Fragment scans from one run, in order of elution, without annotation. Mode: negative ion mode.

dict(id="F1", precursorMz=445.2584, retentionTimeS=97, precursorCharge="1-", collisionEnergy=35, mz_array=[68.9952, 112.9849], intensity_array=[39, 100])

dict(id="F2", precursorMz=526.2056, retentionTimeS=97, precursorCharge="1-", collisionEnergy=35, mz_array=[95.8908, 112.9849, 222.1241, 240.1342, 271.1784, 353.3250, 354.7055, 397.7434, 415.1894, 460.2180, 480.2573, 490.2296, 526.2049], intensity_array=[8, 100, 8, 28, 8, 11, 9, 10, 9, 47, 17, 72, 12])

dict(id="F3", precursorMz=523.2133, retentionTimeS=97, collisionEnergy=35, mz_array=[79.0095, 112.9850, 116.8409, 167.1712, 179.0552, 247.8862, 453.6639], intensity_array=[9, 100, 10, 9, 13, 10, 10])

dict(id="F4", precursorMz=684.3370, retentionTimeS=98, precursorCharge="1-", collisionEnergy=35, mz_array=[94.9359, 96.9741, 101.0984, 112.9848, 116.9091, 120.0941, 121.0008, 166.1704, 194.9798, 302.7633, 316.6982, 484.4904, 565.2307, 672.0478], intensity_array=[5, 6, 5, 100, 5, 5, 4, 5, 5, 5, 5, 6, 5, 5])

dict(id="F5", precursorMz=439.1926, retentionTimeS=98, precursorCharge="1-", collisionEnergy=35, mz_array=[68.9952, 112.9850, 214.1438], intensity_array=[33, 100, 9])

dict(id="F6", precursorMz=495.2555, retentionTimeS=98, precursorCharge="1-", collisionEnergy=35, mz_array=[78.9096, 85.0795, 96.9595, 111.0242, 112.9849, 154.9179, 171.9829, 256.8340, 362.3084, 408.9812, 451.2291], intensity_array=[5, 5, 6, 6, 100, 8, 7, 6, 6, 5, 18])

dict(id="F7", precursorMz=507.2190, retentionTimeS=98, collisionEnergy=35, mz_array=[93.0543, 94.8592, 112.9849, 137.9324, 151.8561, 173.7857, 242.1750, 277.1518, 461.2130], intensity_array=[7, 6, 100, 7, 6, 6, 20, 7, 7])

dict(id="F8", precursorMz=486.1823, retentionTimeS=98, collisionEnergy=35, mz_array=[68.9952, 112.9849, 158.8414, 187.8767, 412.2331], intensity_array=[28, 100, 5, 5, 6])

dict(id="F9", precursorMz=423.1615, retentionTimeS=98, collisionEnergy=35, mz_array=[68.9952, 112.9849, 171.9517, 235.1749, 293.1018, 343.7831, 411.2480], intensity_array=[34, 100, 4, 4, 4, 4, 3])

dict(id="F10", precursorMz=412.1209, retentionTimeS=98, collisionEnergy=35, mz_array=[68.9952, 112.9849], intensity_array=[43, 100])

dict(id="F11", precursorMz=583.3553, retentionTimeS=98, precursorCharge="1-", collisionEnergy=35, mz_array=[112.9849, 242.1749, 517.2405, 547.2502], intensity_array=[100, 12, 4, 3])

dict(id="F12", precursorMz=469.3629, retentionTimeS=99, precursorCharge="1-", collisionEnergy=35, mz_array=[68.9952, 112.9849, 181.1589, 225.1484, 242.1749, 243.1590, 423.2352, 451.3528], intensity_array=[9, 32, 9, 18, 100, 5, 4, 3])

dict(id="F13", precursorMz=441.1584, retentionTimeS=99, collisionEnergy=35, mz_array=[68.9952, 112.9849], intensity_array=[33, 100])

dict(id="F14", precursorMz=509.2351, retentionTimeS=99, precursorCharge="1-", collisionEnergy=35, mz_array=[112.9849, 167.9213, 318.9789, 330.9781, 394.9727, 463.2299, 509.2330], intensity_array=[100, 4, 5, 17, 5, 21, 15])

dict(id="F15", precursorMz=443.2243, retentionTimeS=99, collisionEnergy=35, mz_array=[68.9952, 112.9849], intensity_array=[34, 100])

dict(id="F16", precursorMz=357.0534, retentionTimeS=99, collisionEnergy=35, mz_array=[68.9952, 112.9849, 113.9883, 311.2215], intensity_array=[39, 100, 5, 7])

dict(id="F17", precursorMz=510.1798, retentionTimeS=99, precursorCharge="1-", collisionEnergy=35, mz_array=[112.9849, 368.1919, 396.1858], intensity_array=[100, 3, 6])

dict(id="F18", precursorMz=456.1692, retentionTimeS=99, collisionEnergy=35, mz_array=[68.9952, 112.9850, 113.9882, 228.1597, 229.1625, 410.2022, 410.2394], intensity_array=[30, 100, 3, 5, 4, 6, 4])

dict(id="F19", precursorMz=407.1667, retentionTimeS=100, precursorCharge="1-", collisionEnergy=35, mz_array=[68.9952, 112.9850, 210.9794], intensity_array=[38, 100, 6])

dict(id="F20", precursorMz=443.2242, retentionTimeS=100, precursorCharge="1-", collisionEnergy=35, mz_array=[68.9952, 112.9849, 380.9751], intensity_array=[39, 100, 7])

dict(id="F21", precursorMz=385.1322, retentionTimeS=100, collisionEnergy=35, mz_array=[68.9952, 112.9849, 339.1656], intensity_array=[40, 100, 5])

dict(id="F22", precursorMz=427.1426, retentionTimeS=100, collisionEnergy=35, mz_array=[68.9952, 112.9849], intensity_array=[34, 100])

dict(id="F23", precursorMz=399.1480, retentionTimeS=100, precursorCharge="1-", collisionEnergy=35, mz_array=[68.9952, 112.9849], intensity_array=[40, 100])

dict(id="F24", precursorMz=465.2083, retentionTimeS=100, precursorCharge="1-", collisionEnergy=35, mz_array=[68.9952, 89.0238, 96.9597, 112.9849, 119.9607, 152.9096, 215.9925, 224.8017, 271.0261, 327.0432, 329.2316, 351.2137, 416.9644, 419.2044], intensity_array=[29, 4, 4, 100, 4, 5, 4, 4, 4, 4, 6, 6, 4, 6])

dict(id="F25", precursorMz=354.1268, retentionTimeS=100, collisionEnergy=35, mz_array=[68.9952, 112.9849], intensity_array=[44, 100])

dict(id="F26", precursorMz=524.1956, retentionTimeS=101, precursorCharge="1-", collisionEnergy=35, mz_array=[96.9491, 97.0594, 112.9849, 153.9119, 393.9769, 396.1293, 410.2028, 478.2434], intensity_array=[3, 3, 100, 4, 3, 3, 8, 4])

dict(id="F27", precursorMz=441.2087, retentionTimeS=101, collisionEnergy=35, mz_array=[68.9952, 112.9849, 214.1437], intensity_array=[31, 100, 3])

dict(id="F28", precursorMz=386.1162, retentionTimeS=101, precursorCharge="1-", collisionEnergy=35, mz_array=[68.9952, 112.9849, 340.1629, 340.1976, 350.1799], intensity_array=[40, 100, 6, 10, 3])

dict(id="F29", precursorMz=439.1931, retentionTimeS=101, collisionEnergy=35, mz_array=[68.9952, 96.9595, 112.9849], intensity_array=[33, 18, 100])

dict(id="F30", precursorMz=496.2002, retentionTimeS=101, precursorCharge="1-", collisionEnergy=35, mz_array=[86.3881, 90.6530, 103.7139, 112.9849, 119.9454, 141.5057, 169.5651, 173.4013, 173.4110, 296.2408, 353.6035], intensity_array=[4, 4, 4, 100, 4, 4, 4, 17, 18, 4, 4])

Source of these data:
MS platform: Obitrap ID-X Tribrid
Sample: method: HILIC, negative ESI, metabolomics; run type: pooled QC; material: Bone
Title: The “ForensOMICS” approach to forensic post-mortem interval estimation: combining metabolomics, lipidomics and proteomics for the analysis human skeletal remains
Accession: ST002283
